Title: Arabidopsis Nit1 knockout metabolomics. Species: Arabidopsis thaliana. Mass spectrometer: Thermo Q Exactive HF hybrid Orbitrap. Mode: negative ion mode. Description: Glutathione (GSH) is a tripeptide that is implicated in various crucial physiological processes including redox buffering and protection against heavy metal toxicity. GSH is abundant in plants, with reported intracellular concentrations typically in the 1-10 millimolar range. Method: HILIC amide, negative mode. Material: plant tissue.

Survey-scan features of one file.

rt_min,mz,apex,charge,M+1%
7.68,510.1916,2.7e5,-,-
7.68,260.0025,2.7e5,-,-
7.68,192.0589,2.4e5,-,-
7.69,234.0229,2.2e6,1,6
7.69,162.0399,2.2e6,1,5
7.69,245.0433,1.8e6,1,7
7.69,389.1302,9.3e5,-,-
7.69,467.1672,6.3e5,1,31
7.69,254.0154,6.2e5,-,-
7.69,233.0797,4.7e5,-,-
7.69,189.9964,4.2e5,-,-
7.69,210.0696,3.1e5,-,-
7.69,129.9746,2.9e5,-,-
7.69,368.1199,2.8e5,-,-
7.69,372.1146,2.5e5,-,-
7.69,316.0883,2.4e5,-,-
7.70,146.9650,2.1e6,-,-
7.70,91.0024,1.9e6,-,-
7.70,302.0730,1.6e6,1,7
7.70,177.0397,5.3e5,-,-
7.70,133.0180,5.2e5,-,-
7.70,309.0465,3.5e5,-,-
7.70,133.0062,3.2e5,-,-
7.70,130.9910,2.5e5,-,-
7.71,112.9845,1.5e6,-,-
7.71,132.0656,9.3e5,1,9
7.71,382.1008,5.0e5,-,-
7.71,133.0067,4.0e5,-,-
7.73,202.0716,2.8e5,-,-
7.74,163.0603,2.3e6,-,-
7.74,217.9915,1.8e6,-,-
7.74,105.0181,1.5e6,-,-
7.74,309.1194,1.4e6,1,11
7.74,500.1417,4.2e5,1,27
7.74,510.1921,3.1e5,1,20
7.74,239.0594,3.1e5,-,-
7.74,563.1374,2.8e5,1,19
7.74,277.0202,2.4e5,-,-
7.74,203.0669,7.3e5,1,9
7.74,260.0236,6.7e5,1,13
7.74,154.9977,6.2e5,-,-
7.74,215.0194,4.3e5,-,-
7.74,289.0179,3.9e5,1,11
7.74,203.0386,3.8e5,1,15
7.76,175.0353,5.4e5,-,-
7.76,132.0292,2.9e5,-,-
7.77,161.0446,1.5e6,-,-
7.79,159.0402,2.8e5,-,-
7.79,88.0391,9.3e5,-,-
7.79,103.0025,4.7e5,-,-
7.80,161.0447,3.0e6,1,7
7.80,119.0338,2.2e6,1,5
7.80,205.0349,1.7e6,1,8
7.80,101.0232,6.0e5,-,-
7.82,287.0346,4.5e5,1,12
7.83,360.1151,1.2e6,1,12
7.83,343.1248,1.1e6,1,12
7.83,297.1193,5.4e5,1,14
7.83,374.0943,4.6e5,1,11
7.83,346.0992,4.4e5,-,-
7.83,162.0221,3.0e5,-,-
7.83,329.1092,2.6e5,-,-
7.83,314.0884,2.4e5,-,-
7.85,254.0670,3.9e5,1,18
7.86,133.0073,4.7e5,-,-
7.86,159.0766,2.7e5,-,-
7.87,175.0604,2.2e6,1,10
7.87,133.0493,1.2e6,1,6
7.87,173.0084,6.0e5,1,7
7.88,174.0400,2.1e6,1,7
7.88,353.0994,3.2e5,1,19
7.89,523.1422,4.7e5,1,25
7.89,506.1519,3.6e5,1,24
7.89,594.1684,2.8e5,1,32
7.89,337.0779,4.2e5,-,-
7.91,348.0575,3.6e5,1,18
7.91,201.0512,2.7e5,-,-
7.91,486.1584,2.6e5,-,-
7.92,128.0342,2.3e6,-,-
7.92,343.1248,4.3e5,1,13
7.94,159.0766,1.9e6,1,7
7.94,144.0293,7.4e5,-,-
7.94,360.1149,5.5e5,1,13
7.96,252.0548,6.4e5,-,-
7.96,299.0984,2.6e5,-,-
7.96,339.0741,2.5e5,-,-
7.96,246.0078,4.4e5,-,-
7.97,89.0231,2.5e6,-,-
7.97,179.0012,2.5e6,1,5
7.97,146.9650,2.4e6,-,-
7.97,71.0125,1.6e6,1,2
7.97,174.0400,1.5e6,1,9
7.97,105.0181,8.7e5,-,-
7.97,193.0712,7.5e5,-,-
7.97,158.0450,7.5e5,-,-
7.97,175.0605,7.0e5,-,-
7.97,117.0182,6.3e5,-,-
7.97,72.9917,5.5e5,-,-
7.97,113.0232,3.5e5,-,-
7.97,306.0488,3.2e5,-,-
7.97,198.0379,3.1e5,-,-
7.97,221.0664,2.9e5,-,-
7.97,126.0187,2.7e5,-,-
7.97,173.0084,2.5e5,-,-
7.97,345.1044,2.5e5,-,-
7.97,249.0617,2.4e5,-,-
7.98,130.0499,3.7e6,1,8
7.98,287.0523,2.3e6,1,12
7.98,91.0024,2.1e6,-,-
7.98,188.0559,1.4e6,1,7
7.98,91.0580,7.2e5,-,-
7.98,111.0188,5.9e5,-,-
7.98,359.1198,4.5e5,-,-
7.98,132.5920,4.2e5,-,-
7.98,133.4353,4.0e5,-,-
7.98,277.0544,3.4e5,-,-
7.98,202.0717,2.9e5,-,-
7.98,417.0793,2.9e5,-,-
7.98,85.0282,2.7e5,-,-
7.98,374.0939,2.5e5,-,-
7.98,131.1585,2.4e5,-,-
7.98,341.0913,2.3e5,-,-
7.99,376.0747,2.9e5,-,-
7.99,404.1047,2.5e5,-,-
8.00,131.0452,5.7e5,-,-
8.00,160.0607,5.0e5,-,-
8.00,174.0512,5.0e5,-,-
8.00,215.0228,3.0e5,-,-
8.01,133.0424,5.0e5,-,-
8.02,88.0392,1.5e6,-,-
8.03,294.0445,8.9e5,1,9
8.03,310.0184,2.8e5,-,-
8.03,118.0498,2.4e5,-,-
8.04,493.1780,1.1e6,1,20
8.04,307.0671,3.0e5,-,-
8.05,346.0992,3.7e6,1,11
8.05,159.0766,7.1e5,1,7
8.05,146.0813,4.9e5,-,-
8.05,319.0802,4.3e5,-,-
8.05,251.0773,3.8e5,-,-
8.05,110.9840,3.6e5,-,-
8.06,329.1091,3.8e6,1,13
8.06,283.1036,2.9e6,1,13
8.06,341.0912,3.6e5,-,-
8.06,101.0232,8.6e5,1,4
8.06,183.9736,3.1e5,-,-
8.06,96.9588,2.5e5,-,-
8.07,147.0289,3.3e6,-,-
8.07,302.0730,2.6e6,1,8
8.07,395.0961,2.1e6,1,13
8.07,239.0771,1.5e6,1,10
8.07,129.0182,8.8e5,1,8
8.07,78.9577,7.4e5,-,-
8.07,449.1515,7.1e5,1,42
8.07,275.0541,3.0e5,-,-
8.07,216.0623,2.6e5,-,-
8.08,351.0699,2.0e6,1,10
8.08,225.0038,7.2e5,1,13
8.08,389.1305,2.9e5,-,-
8.09,134.0166,2.7e6,-,-
8.09,310.0571,7.8e5,1,17
8.09,210.9100,2.4e5,-,-
8.11,127.0503,2.4e5,-,-
8.12,78.9577,1.1e6,-,-
8.12,132.9845,9.3e5,-,-
8.12,250.0391,8.4e5,1,10
8.12,222.9776,6.0e5,-,-
8.12,195.9623,5.9e5,-,-
8.12,244.9597,3.6e5,-,-
8.12,233.0777,3.1e5,-,-
8.12,255.0002,2.9e5,-,-
8.12,278.0519,2.9e5,-,-
8.12,209.0087,2.3e5,-,-
8.13,295.1036,1.4e6,1,11
8.13,419.1410,6.8e5,1,24
8.13,204.0873,6.4e5,-,-
8.13,285.0859,4.5e5,-,-
8.13,175.0605,4.3e5,-,-
8.13,252.0256,3.7e5,-,-
8.13,203.0281,3.3e5,-,-
8.13,209.0545,3.2e5,-,-
8.13,375.1145,3.0e5,-,-
8.13,209.0123,3.0e5,-,-
8.13,275.0655,2.8e5,-,-
8.14,147.0289,3.7e6,1,7
8.14,132.9861,1.0e6,-,-
8.14,133.0082,1.0e6,-,-
8.14,320.0543,9.6e5,-,-
8.14,129.0183,9.3e5,-,-
8.14,239.0593,9.3e5,1,16
8.14,133.0071,8.6e5,-,-
8.14,72.9918,7.7e5,-,-
8.14,259.0913,6.7e5,-,-
8.14,230.0432,5.9e5,-,-
8.14,133.0053,4.3e5,-,-
8.14,72.0078,3.8e5,-,-
8.14,186.0377,3.7e5,-,-
8.14,88.9868,2.8e5,-,-
8.14,209.0780,2.8e5,-,-
8.14,207.0142,2.6e5,-,-
8.14,189.0036,2.6e5,-,-
8.14,171.0402,2.5e5,-,-
8.14,209.1232,2.4e5,-,-
8.14,133.0494,2.3e5,-,-
8.14,74.0234,2.7e6,-,-
8.14,128.0342,2.1e6,-,-
8.14,202.0353,1.3e6,1,9
8.14,160.0243,1.2e6,-,-
8.14,89.0231,1.2e6,-,-
8.14,370.0994,7.5e5,-,-
8.14,160.0607,6.1e5,-,-
8.14,163.0240,4.8e5,-,-
8.14,321.0590,4.7e5,-,-
8.14,204.0509,3.4e5,-,-
8.14,237.0616,2.9e5,-,-
8.14,304.0343,2.9e5,-,-
8.14,85.0282,2.4e5,-,-
8.15,101.0232,1.2e6,-,-
8.15,215.0229,9.4e5,-,-
8.15,203.1033,4.0e5,-,-
8.15,347.0385,2.5e5,-,-
8.16,332.0837,4.6e5,-,-
8.17,205.0350,3.8e5,-,-
8.17,286.0571,3.4e5,-,-
8.17,138.9696,1.4e6,-,-
8.17,94.9796,2.9e5,-,-
8.17,182.0564,2.5e5,-,-
8.19,91.0024,2.2e6,-,-
8.19,243.0621,4.4e5,1,11
8.20,217.9915,8.1e5,-,-
8.20,132.0656,7.4e5,-,-
8.22,132.0656,2.5e6,1,7
8.22,231.0985,1.3e6,1,9
8.22,210.0074,1.1e6,-,-
8.22,124.0062,6.4e5,-,-
8.22,166.0171,5.0e5,-,-
8.23,160.0606,1.5e6,-,-
8.23,101.0233,7.4e5,-,-
8.23,204.0509,2.8e5,-,-
8.23,225.0613,2.5e5,-,-
8.24,271.0687,6.2e5,1,7
8.24,300.0727,4.4e5,1,12
8.24,256.0826,3.4e5,-,-
8.24,224.0773,2.7e5,-,-
8.26,74.0234,1.1e6,-,-
8.26,213.0780,2.7e5,-,-
8.27,147.0289,3.3e6,-,-
8.27,146.9649,2.6e6,-,-
8.27,255.0544,2.3e6,1,9
8.27,235.0458,2.2e6,-,-
8.27,128.0342,2.1e6,-,-
8.27,163.0603,1.7e6,1,5
8.27,89.0231,1.6e6,-,-
8.27,402.0892,9.1e5,1,12
8.27,103.0025,6.0e5,-,-
8.27,72.9917,5.8e5,-,-
8.27,116.0059,5.2e5,1,13
8.27,174.0401,5.2e5,-,-
8.27,254.0153,5.1e5,-,-
8.27,291.0470,4.2e5,-,-
8.27,248.9219,3.6e5,-,-
8.27,250.0180,3.1e5,-,-
8.27,75.0073,3.1e5,-,-
8.27,220.0460,2.5e5,-,-
8.27,208.0539,2.5e5,-,-
8.27,332.0837,2.4e5,-,-
8.27,144.0294,2.4e5,-,-
8.28,74.0234,1.8e6,-,-
8.28,150.0479,1.4e6,1,14
8.28,131.0339,1.3e6,-,-
8.28,290.0884,9.6e5,-,-
8.28,193.0347,8.8e5,-,-
8.28,376.1095,6.6e5,-,-
8.28,312.0951,6.1e5,-,-
8.28,321.0829,4.5e5,1,9
8.28,245.0779,3.5e5,-,-
8.28,374.0941,3.5e5,-,-
8.28,258.0708,3.5e5,-,-
8.28,241.0805,2.8e5,-,-
8.28,359.1200,2.7e5,-,-
8.28,335.0259,2.5e5,-,-
8.28,132.5926,2.3e5,-,-
8.28,353.0364,4.8e5,-,-
8.29,245.1143,5.2e5,-,-
8.30,453.1018,1.2e6,1,16
8.30,515.2094,8.0e5,-,-
8.30,471.0758,2.9e5,-,-
8.31,607.1737,6.0e5,1,29
8.31,281.0879,8.7e5,1,13
8.31,515.1618,7.9e5,1,17
8.31,460.1673,3.3e5,-,-
8.32,551.1835,3.7e6,1,24
8.32,96.7783,1.2e6,-,-
8.32,521.1727,1.1e6,1,20
8.32,477.1480,9.3e5,1,24
8.32,549.1677,8.2e5,1,26
8.32,232.9309,6.8e5,1,18
8.32,96.7803,6.1e5,-,-
8.32,61.9862,5.6e5,-,-
8.32,623.2052,4.8e5,-,-
8.32,431.1043,4.2e5,-,-
8.32,85.2769,4.1e5,-,-
8.32,101.0280,3.6e5,-,-
8.32,729.2318,3.2e5,-,-
8.32,229.9369,3.0e5,-,-
8.32,505.1778,2.8e5,-,-
8.32,75.9144,2.6e5,-,-
8.32,470.1520,2.4e5,-,-
8.33,187.9412,1.6e6,-,-
8.33,160.0606,1.0e6,1,10
8.33,533.1363,9.4e5,1,23
8.33,101.0258,6.6e5,-,-
8.33,577.1629,6.1e5,1,23
8.33,132.9838,6.0e5,-,-
8.33,663.1997,4.4e5,1,38
8.33,583.1286,2.9e5,-,-
8.33,261.0729,2.8e5,-,-
8.33,487.1786,2.4e5,-,-
8.34,311.0986,2.6e6,1,12
8.34,502.1782,9.8e5,1,21
8.34,653.2153,3.2e5,-,-
8.34,566.1733,3.6e6,1,26
8.34,588.1554,7.5e5,1,19
8.35,604.1291,2.4e5,-,-
8.37,192.0694,6.3e5,-,-
8.38,359.1199,3.5e6,1,13
8.38,91.0024,1.8e6,-,-
8.38,538.1783,8.4e5,1,21
8.38,101.0234,7.7e5,-,-
8.38,226.0389,6.1e5,-,-
8.38,174.0400,4.3e5,-,-
8.38,463.1675,2.8e5,-,-
8.39,349.0910,6.4e5,-,-
8.40,479.1623,9.9e5,1,18
8.40,447.1360,6.7e5,1,16
8.40,523.1886,5.8e5,1,23
8.40,132.9846,4.2e5,-,-
8.41,503.2101,1.3e6,1,22
8.41,531.2048,1.0e6,1,22
8.41,274.0659,8.1e5,1,9
8.41,171.0767,5.5e5,1,5
8.41,112.9849,4.3e5,-,-
8.41,257.0756,3.6e5,-,-
8.41,105.0181,2.9e5,-,-
8.41,505.1417,2.6e5,-,-
8.43,91.0024,1.9e6,-,-
8.43,146.9650,1.5e6,-,-
8.43,164.0378,5.7e5,-,-
8.43,217.9915,5.2e5,-,-
8.43,132.9862,4.6e5,-,-
8.44,147.0289,2.1e6,1,10
8.44,252.0837,8.8e5,-,-
8.44,250.0180,3.4e5,-,-
8.44,266.0996,2.6e5,-,-
8.44,332.0832,2.4e5,-,-
8.45,203.1032,1.0e6,-,-
8.45,230.0392,9.8e5,-,-
8.45,300.0574,8.6e5,-,-
8.45,146.0573,7.3e5,-,-
8.45,247.0935,6.5e5,1,10
8.45,190.0715,5.9e5,-,-
8.45,374.0945,5.3e5,-,-
8.45,335.0622,2.8e5,-,-
8.45,487.1786,8.9e5,1,22
8.45,202.0352,8.2e5,-,-
8.45,319.0912,7.4e5,-,-
8.45,117.0182,6.1e5,-,-
8.45,213.0489,5.6e5,-,-
8.45,158.0449,4.2e5,-,-
8.45,229.0827,3.2e5,-,-
8.45,144.0291,2.6e5,-,-
8.45,319.0309,2.6e5,-,-
8.45,204.0508,2.5e5,-,-
8.46,459.1836,1.0e6,1,23
8.46,457.1681,4.2e5,-,-
8.46,164.0708,3.3e5,-,-
8.47,72.9918,7.3e5,-,-
8.47,659.2686,6.2e5,-,-
8.47,100.9324,5.9e5,-,-
8.47,135.0288,3.6e6,-,-
8.47,207.0506,3.2e6,-,-
8.47,101.0708,3.2e6,-,-
8.47,242.0798,2.2e6,-,-
8.47,89.0231,1.8e6,-,-
8.47,61.2604,1.8e6,-,-
8.47,142.9493,1.5e6,-,-
8.47,147.2181,1.4e6,-,-
8.47,150.0480,1.2e6,-,-
8.47,101.0232,9.6e5,-,-
8.47,61.2614,9.1e5,-,-
8.47,502.1465,7.9e5,-,-
8.47,78.9578,6.5e5,-,-
8.47,152.9948,5.1e5,-,-
8.47,175.0603,4.6e5,-,-
8.47,78.9565,2.6e5,-,-
8.47,154.9976,2.6e5,-,-
8.47,96.9683,2.5e5,-,-
8.48,109.0396,3.7e6,-,-
8.48,313.1134,3.0e6,-,-
8.48,230.0127,2.1e6,-,-
